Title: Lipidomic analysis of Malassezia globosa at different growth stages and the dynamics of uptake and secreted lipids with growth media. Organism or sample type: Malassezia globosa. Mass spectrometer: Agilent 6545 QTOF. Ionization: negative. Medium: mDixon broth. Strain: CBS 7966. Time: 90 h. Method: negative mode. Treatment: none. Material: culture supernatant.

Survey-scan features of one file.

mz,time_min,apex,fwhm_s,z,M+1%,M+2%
450.287,1.16,1.1e3,4,-,-,-
475.293,1.16,1.1e3,3,-,-,-
385.239,1.17,1.9e3,3,-,-,-
525.320,1.17,1.7e3,4,-,-,-
386.243,1.17,9.1e2,2,-,-,-
869.543,1.17,2.2e3,2,1,49,-
841.549,1.17,9.9e2,2,1,86,-
509.330,1.17,9.4e2,3,-,-,-
549.271,1.18,1.8e3,3,-,-,-
901.605,1.18,1.8e3,2,1,70,-
170.833,1.18,1.5e3,5,-,-,-
893.540,1.18,1.5e3,2,1,52,-
503.264,1.18,9.1e2,3,-,-,-
525.290,1.19,1.9e3,3,1,36,-
172.830,1.19,1.8e3,2,-,-,-
436.320,1.19,1.7e3,3,-,-,-
528.320,1.19,1.2e3,2,-,-,-
915.566,1.19,1.1e3,1,-,-,-
507.279,1.19,1.0e3,3,-,-,-
542.280,1.19,9.5e2,3,-,-,-
569.297,1.19,9.3e2,2,-,-,-
524.293,1.19,1.3e3,7,-,-,-
168.836,1.19,1.2e3,6,-,-,-
169.834,1.19,1.2e3,4,-,-,-
107.025,1.20,1.4e3,4,-,-,-
180.924,1.20,1.0e3,2,-,-,-
541.305,1.21,1.6e3,2,-,-,-
327.219,1.21,1.2e3,8,-,-,-
563.316,1.21,9.8e2,2,-,-,-
123.902,1.21,2.5e3,9,-,-,-
257.177,1.21,1.3e3,4,-,-,-
561.281,1.21,1.2e3,2,-,-,-
121.041,1.21,1.2e3,3,-,-,-
742.460,1.21,1.2e3,2,-,-,-
589.317,1.21,1.0e3,2,-,-,-
521.310,1.21,9.8e2,2,-,-,-
616.319,1.22,2.2e3,2,1,30,-
479.308,1.22,1.9e3,3,-,-,-
975.597,1.22,1.8e3,2,1,74,-
942.633,1.22,1.7e3,2,1,83,-
564.317,1.22,1.7e3,2,1,52,-
534.346,1.22,1.5e3,4,1,34,-
522.305,1.22,1.5e3,2,-,-,-
223.135,1.22,1.1e3,1,-,-,-
548.305,1.22,9.5e2,2,-,-,-
157.016,1.22,9.5e2,5,-,-,-
928.599,1.22,1.8e3,1,-,-,-
856.598,1.23,1.8e3,3,1,65,-
545.290,1.23,1.7e3,4,1,56,-
907.576,1.23,1.6e3,2,-,-,-
104.997,1.23,1.4e3,7,-,-,-
179.015,1.23,1.1e3,5,-,-,-
130.000,1.23,9.4e2,4,-,-,-
542.300,1.23,9.3e2,7,-,-,-
290.141,1.24,2.4e3,3,-,-,-
309.174,1.24,1.6e3,6,-,-,-
353.202,1.24,1.6e3,4,-,-,-
475.270,1.24,1.3e3,5,-,-,-
507.205,1.24,9.5e2,3,-,-,-
341.198,1.24,9.5e2,2,-,-,-
496.297,1.24,1.8e3,5,-,-,-
487.265,1.24,1.8e3,3,1,41,50
748.492,1.24,1.6e3,4,-,-,-
297.154,1.24,1.2e3,3,-,-,-
480.287,1.24,1.2e3,3,-,-,-
499.291,1.24,1.1e3,3,-,-,-
543.295,1.24,1.1e3,4,-,-,-
883.558,1.24,1.0e3,4,-,-,-
1271.835,1.24,9.1e2,2,1,90,-
877.491,1.25,2.3e3,2,1,57,44
858.580,1.25,1.8e3,3,-,-,-
493.300,1.25,1.5e3,4,-,-,-
404.354,1.25,1.5e3,2,-,-,-
493.280,1.25,1.3e3,4,-,-,-
569.294,1.25,1.3e3,4,-,-,-
1253.823,1.25,1.1e3,2,-,-,-
548.209,1.25,9.7e2,3,-,-,-
823.555,1.25,2.3e3,3,1,68,-
853.525,1.25,2.2e3,3,1,71,29
1261.805,1.25,2.0e3,3,1,91,37
421.228,1.25,1.7e3,8,-,-,-
527.285,1.25,1.5e3,2,-,-,-
809.222,1.25,1.4e3,2,-,-,-
221.155,1.25,1.3e3,4,-,-,-
404.482,1.25,1.0e3,2,-,-,-
492.298,1.26,2.5e3,3,-,-,-
1233.851,1.26,1.8e3,3,-,-,-
337.207,1.26,1.8e3,7,-,-,-
571.292,1.26,1.6e3,3,-,-,-
236.105,1.26,1.3e3,4,-,-,-
1230.845,1.26,1.2e3,3,-,-,-
523.289,1.26,2.4e3,5,-,-,-
595.294,1.26,2.1e3,4,1,59,28
861.583,1.26,1.7e3,3,-,-,-
541.282,1.26,1.3e3,4,-,-,-
458.293,1.26,9.0e2,2,-,-,-
494.298,1.27,1.7e3,4,-,-,-
498.296,1.27,1.6e3,4,-,-,-
547.296,1.27,1.4e3,4,-,-,-
549.289,1.27,1.3e3,4,-,-,-
340.205,1.27,1.2e3,5,-,-,-
381.233,1.27,9.8e2,6,-,-,-
910.586,1.27,2.4e3,3,1,91,-
450.293,1.27,2.4e3,6,-,-,-
1318.877,1.27,2.2e3,2,1,77,44
898.607,1.27,2.0e3,2,1,89,-
939.632,1.27,1.9e3,3,1,76,-
1300.865,1.27,1.0e3,1,1,62,-
435.298,1.27,1.0e3,3,-,-,-
574.270,1.28,2.1e3,3,1,41,-
594.303,1.28,2.0e3,4,-,-,-
588.326,1.28,1.5e3,3,-,-,-
928.600,1.29,2.4e3,2,1,55,31
562.303,1.29,2.3e3,3,-,-,-
967.627,1.29,2.1e3,2,1,86,-
313.239,1.29,1.9e3,8,-,-,-
563.307,1.29,1.7e3,2,-,-,-
774.465,1.29,1.4e3,3,-,-,-
1014.599,1.29,1.0e3,2,1,67,-
578.196,1.29,9.4e2,2,-,-,-
991.568,1.29,9.0e2,4,1,91,-
742.459,1.29,2.4e3,3,1,44,23
907.604,1.29,2.2e3,3,-,-,-
132.013,1.29,2.1e3,5,-,-,-
892.576,1.29,2.0e3,3,-,-,-
524.310,1.29,1.2e3,2,-,-,-
574.321,1.29,1.1e3,3,-,-,-
1474.883,1.29,9.9e2,2,1,86,-
787.487,1.29,9.2e2,2,-,-,-
205.014,1.30,2.2e3,6,-,-,-
563.320,1.30,2.1e3,2,-,-,-
770.490,1.30,1.5e3,3,1,67,-
501.303,1.30,1.4e3,3,-,-,-
1468.870,1.30,1.4e3,2,1,86,44
980.604,1.30,1.2e3,3,-,-,-
979.609,1.30,1.2e3,2,-,-,-
858.544,1.30,1.0e3,2,-,-,-
961.600,1.30,1.8e3,3,1,79,32
130.017,1.30,1.8e3,3,-,-,-
519.314,1.30,1.4e3,3,-,-,-
617.319,1.30,1.3e3,3,1,62,-
431.301,1.30,1.2e3,9,-,-,-
752.480,1.30,9.6e2,3,-,-,-
337.239,1.31,1.4e3,3,-,-,-
601.167,1.31,1.1e3,4,-,-,-
786.486,1.31,9.3e2,3,-,-,-
544.294,1.31,1.1e3,4,-,-,-
561.282,1.31,9.4e2,4,-,-,-
311.224,1.32,1.7e3,3,-,-,-
447.313,1.32,1.0e3,6,-,-,-
477.342,1.35,1.2e3,3,-,-,-
107.025,1.35,1.4e3,10,-,-,-
134.036,1.36,1.2e3,4,-,-,-
840.601,1.36,1.9e3,3,1,57,-
475.324,1.36,1.9e3,3,-,-,-
389.271,1.37,2.2e3,3,1,39,-
593.156,1.37,1.3e3,4,-,-,-
545.329,1.37,1.2e3,3,-,-,-
213.151,1.37,1.2e3,8,-,-,-
887.614,1.37,2.4e3,3,1,82,-
572.328,1.37,1.3e3,3,1,52,-
873.620,1.37,1.1e3,2,1,69,-
530.212,1.37,1.1e3,3,1,56,90
504.315,1.37,1.0e3,3,-,-,-
772.523,1.37,9.3e2,2,-,-,-
468.290,1.38,2.2e3,3,-,-,-
758.507,1.38,1.8e3,2,1,45,-
744.490,1.38,1.5e3,2,1,61,-
521.329,1.38,1.4e3,4,1,52,-
532.238,1.38,1.4e3,3,1,40,-
595.153,1.38,1.0e3,4,-,-,-
500.301,1.38,1.0e3,3,1,43,-
698.469,1.38,9.9e2,2,-,-,-
519.330,1.39,2.4e3,3,-,-,-
478.317,1.39,1.7e3,2,-,-,-
518.313,1.39,9.8e2,3,-,-,-
493.319,1.40,1.8e3,4,-,-,-
481.282,1.40,1.0e3,4,-,-,-
547.309,1.41,1.2e3,1,-,-,-
119.025,1.44,1.2e3,10,-,-,-
497.350,1.44,1.0e3,4,-,-,-
490.353,1.45,1.7e3,3,1,48,-
146.965,1.45,9.2e2,4,-,-,-
426.267,1.46,1.7e3,3,1,40,-
389.270,1.46,1.6e3,3,1,30,-
157.871,1.46,1.0e3,5,-,-,-
114.936,1.47,9.8e2,3,-,-,-
982.990,1.48,2.0e3,6,-,-,-
202.019,1.49,1.4e3,1,-,-,-
169.834,1.50,2.0e3,7,-,-,-
354.266,1.50,1.2e3,3,-,-,-
854.579,1.50,9.3e2,6,-,-,-
805.986,1.51,1.0e3,21,-,-,-
350.126,1.53,1.1e3,4,-,-,-
604.402,1.53,1.0e3,3,-,-,-
606.329,1.53,1.9e3,3,1,63,-
147.009,1.53,1.7e3,3,-,-,-
553.286,1.53,1.6e3,3,-,-,-
804.512,1.53,1.2e3,3,-,-,-
939.546,1.53,9.8e2,2,-,-,-
549.289,1.54,2.5e3,2,-,-,-
333.208,1.54,2.2e3,3,1,30,-
363.048,1.54,1.8e3,3,-,-,-
287.223,1.54,1.7e3,3,-,-,-
375.045,1.54,1.5e3,3,-,-,-
552.285,1.54,1.4e3,2,-,-,-
353.202,1.54,1.2e3,3,-,-,-
570.292,1.54,1.1e3,1,-,-,-
484.291,1.54,1.1e3,2,-,-,-
536.341,1.54,1.0e3,3,-,-,-
744.444,1.54,9.4e2,2,-,-,-
583.282,1.54,9.2e2,2,-,-,-
843.563,1.55,2.3e3,3,1,48,-
503.264,1.55,2.2e3,4,1,36,-
266.183,1.55,2.1e3,3,-,-,-
950.599,1.55,2.0e3,3,1,54,27
909.515,1.55,2.0e3,4,1,63,33
551.285,1.55,1.9e3,4,-,-,-
525.289,1.55,1.9e3,4,1,35,-
714.463,1.55,1.7e3,3,-,-,-
528.311,1.55,1.6e3,2,1,40,-
515.260,1.55,1.3e3,3,-,-,-
542.279,1.55,1.2e3,4,-,-,-
818.527,1.55,1.0e3,2,1,64,-
388.193,1.55,9.3e2,4,-,-,-
523.290,1.55,2.3e3,3,-,-,-
985.674,1.55,2.2e3,3,1,78,-
733.436,1.55,1.7e3,2,-,-,-
1345.789,1.55,1.5e3,3,1,95,41
365.045,1.55,1.4e3,3,-,-,-
535.173,1.55,1.4e3,4,-,-,-
723.415,1.55,1.2e3,2,-,-,-
915.565,1.55,1.1e3,3,-,-,-
518.331,1.55,1.0e3,2,-,-,-
967.564,1.55,1.0e3,3,-,-,-
521.295,1.56,2.4e3,3,-,-,-
478.287,1.56,2.3e3,3,-,-,-
205.014,1.56,2.2e3,5,-,-,-
522.296,1.56,1.9e3,4,-,-,-
548.291,1.56,1.4e3,4,-,-,-
576.288,1.56,1.4e3,3,-,-,-
968.562,1.56,1.1e3,2,1,75,-
571.291,1.56,1.1e3,3,-,-,-
593.293,1.56,1.0e3,4,-,-,-
377.042,1.56,1.0e3,4,-,-,-
297.154,1.56,2.5e3,3,-,-,-
121.029,1.56,2.4e3,3,-,-,-
520.292,1.56,2.2e3,4,-,-,-
309.175,1.56,1.7e3,4,-,-,-
337.206,1.56,1.5e3,4,-,-,-
524.293,1.56,1.4e3,3,-,-,-
507.278,1.56,1.4e3,4,-,-,-
533.175,1.56,1.2e3,4,-,-,-
577.285,1.56,1.1e3,4,-,-,-
381.233,1.56,1.0e3,4,-,-,-
521.331,1.56,9.2e2,4,-,-,-
421.228,1.57,1.9e3,4,-,-,-
326.189,1.57,1.6e3,4,-,-,-
233.155,1.57,1.6e3,4,-,-,-
340.205,1.57,1.5e3,3,-,-,-
575.291,1.57,1.3e3,3,-,-,-
571.140,1.57,1.2e3,4,-,-,-
1352.800,1.57,9.1e2,2,-,-,-
598.115,1.57,1.4e3,6,-,-,-
520.254,1.57,9.5e2,4,-,-,-
596.119,1.58,1.5e3,2,-,-,-
311.224,1.58,1.5e3,5,-,-,-
377.271,1.58,1.2e3,3,-,-,-
122.036,1.58,9.5e2,7,-,-,-
109.041,1.58,1.9e3,3,-,-,-
107.025,1.61,1.4e3,5,-,-,-
449.292,1.62,2.4e3,3,-,-,-
166.909,1.63,9.4e2,2,-,-,-
174.956,1.63,9.0e2,5,-,-,-
168.836,1.63,1.8e3,29,-,-,-
248.026,1.64,9.1e2,1,-,-,-
449.329,1.66,2.1e3,3,1,36,-
177.017,1.66,1.3e3,10,-,-,-
293.177,1.67,9.8e2,3,-,-,-
504.334,1.68,9.4e2,4,-,-,-
155.874,1.69,1.4e3,7,-,-,-
167.836,1.70,2.4e3,3,-,-,-
203.017,1.70,1.7e3,6,-,-,-
169.834,1.71,2.0e3,10,-,-,-
104.997,1.73,9.2e2,6,-,-,-
135.005,1.73,9.0e2,3,-,-,-
356.282,1.74,1.4e3,2,-,-,-
465.288,1.75,1.3e3,3,-,-,-
163.909,1.76,1.2e3,3,-,-,-
125.900,1.76,2.5e3,25,-,-,-
221.800,1.77,1.4e3,2,-,-,-
497.314,1.78,1.2e3,3,-,-,-
221.023,1.80,9.2e2,3,-,-,-
146.965,1.80,1.3e3,2,-,-,-
180.923,1.80,1.0e3,4,-,-,-
607.350,1.80,9.8e2,4,1,46,-
225.796,1.81,9.5e2,18,-,-,-
223.798,1.81,1.5e3,18,-,-,-
449.329,1.82,1.4e3,3,-,-,-
176.020,1.83,1.0e3,3,-,-,-
182.988,1.83,9.0e2,14,-,-,-
435.294,1.86,2.2e3,3,-,-,-
427.263,1.86,1.1e3,3,-,-,-
421.228,1.86,9.2e2,3,-,-,-
479.301,1.87,1.8e3,3,1,44,92
297.155,1.87,1.2e3,2,-,-,-
229.182,1.87,1.0e3,4,-,-,-
459.275,1.87,1.0e3,5,1,43,-
315.255,1.87,2.1e3,3,-,-,-
339.201,1.87,1.8e3,3,1,36,-
805.560,1.87,1.4e3,2,1,68,-
293.178,1.87,1.4e3,6,-,-,-
305.104,1.88,1.7e3,2,-,-,-
109.041,1.88,1.8e3,6,-,-,-
107.025,1.91,1.5e3,4,-,-,-
447.313,1.93,1.9e3,5,-,-,-
171.831,1.93,1.5e3,2,-,-,-
203.017,1.96,1.7e3,6,-,-,-
202.019,1.97,1.5e3,4,-,-,-
174.828,1.97,1.6e3,10,-,-,-
119.025,1.97,1.3e3,10,-,-,-
155.874,1.97,1.0e3,7,-,-,-
550.309,2.01,1.1e3,2,-,-,-
381.233,2.01,2.0e3,5,1,31,-
476.263,2.01,1.6e3,2,-,-,-
425.259,2.01,1.6e3,4,-,-,-
115.921,2.01,1.1e3,10,-,-,-
1628.089,2.01,1.1e3,5,-,-,-
525.288,2.02,1.8e3,3,-,-,-
552.292,2.02,1.8e3,5,-,-,-
713.520,2.02,1.7e3,2,1,59,-
482.301,2.02,1.7e3,5,-,-,-
879.581,2.02,1.3e3,4,-,-,-
831.558,2.02,1.2e3,3,1,44,-
515.306,2.02,9.5e2,4,-,-,-
852.568,2.02,2.4e3,2,1,67,-
438.336,2.02,2.3e3,3,-,-,-
327.184,2.02,2.1e3,4,-,-,-
489.185,2.02,1.8e3,3,-,-,-
852.597,2.02,1.6e3,1,-,-,-
527.301,2.02,1.6e3,4,-,-,-
533.293,2.02,1.5e3,3,-,-,-
826.590,2.02,1.5e3,4,-,-,-
1214.822,2.02,1.5e3,4,1,44,-
341.200,2.02,1.4e3,4,-,-,-
689.447,2.02,1.4e3,4,1,53,-
850.572,2.02,1.3e3,3,-,-,-
477.307,2.02,1.3e3,5,-,-,-
388.403,2.02,1.1e3,2,-,-,-
1252.863,2.02,1.1e3,3,-,-,-
521.295,2.02,1.1e3,4,-,-,-
854.579,2.02,1.1e3,4,1,70,41
529.306,2.02,1.0e3,4,-,-,-
480.279,2.02,9.4e2,4,-,-,-
239.096,2.02,9.3e2,4,-,-,-
471.271,2.03,2.5e3,5,-,-,-
476.302,2.03,2.4e3,4,-,-,-
791.568,2.03,2.4e3,2,1,53,-
303.201,2.03,2.3e3,3,-,-,-
506.296,2.03,2.2e3,4,-,-,-
498.289,2.03,2.2e3,5,-,-,-
489.304,2.03,2.2e3,3,1,45,-
508.295,2.03,2.0e3,4,-,-,-
397.228,2.03,1.5e3,5,-,-,-
422.232,2.03,1.4e3,3,-,-,-
123.012,2.03,1.3e3,3,-,-,-
849.569,2.03,1.3e3,4,-,-,-
835.571,2.03,1.3e3,4,1,77,-
554.300,2.03,1.2e3,3,-,-,-
527.150,2.03,1.2e3,4,1,51,84
448.309,2.03,1.1e3,4,-,-,-
441.256,2.03,1.0e3,4,-,-,-
548.307,2.03,1.0e3,5,-,-,-
834.575,2.03,9.5e2,3,-,-,-
1182.861,2.03,2.2e3,2,-,-,-
851.569,2.03,2.1e3,3,-,-,-
1253.864,2.03,2.0e3,3,1,59,46
549.302,2.03,2.0e3,4,-,-,-
504.301,2.03,1.9e3,3,-,-,-
321.212,2.03,1.9e3,4,-,-,-
511.294,2.03,1.8e3,2,-,-,-
491.184,2.03,1.7e3,4,-,-,-
577.304,2.03,1.6e3,4,-,-,-
499.290,2.03,1.4e3,4,-,-,-
477.284,2.03,1.4e3,4,-,-,-
532.295,2.03,1.3e3,3,-,-,-
266.151,2.03,1.2e3,5,-,-,-
555.297,2.03,9.8e2,4,-,-,-
503.304,2.03,9.7e2,5,-,-,-
473.269,2.03,9.5e2,5,-,-,-
469.285,2.03,9.3e2,4,-,-,-
838.585,2.04,2.3e3,3,-,-,-
509.290,2.04,1.8e3,3,-,-,-
542.296,2.04,1.3e3,6,-,-,-
881.579,2.04,1.2e3,3,-,-,-
497.292,2.04,1.2e3,6,-,-,-
839.590,2.04,2.0e3,3,-,-,-
1213.819,2.04,1.8e3,4,-,-,-
1219.835,2.04,1.8e3,4,1,89,40
368.245,2.04,1.7e3,2,1,40,-
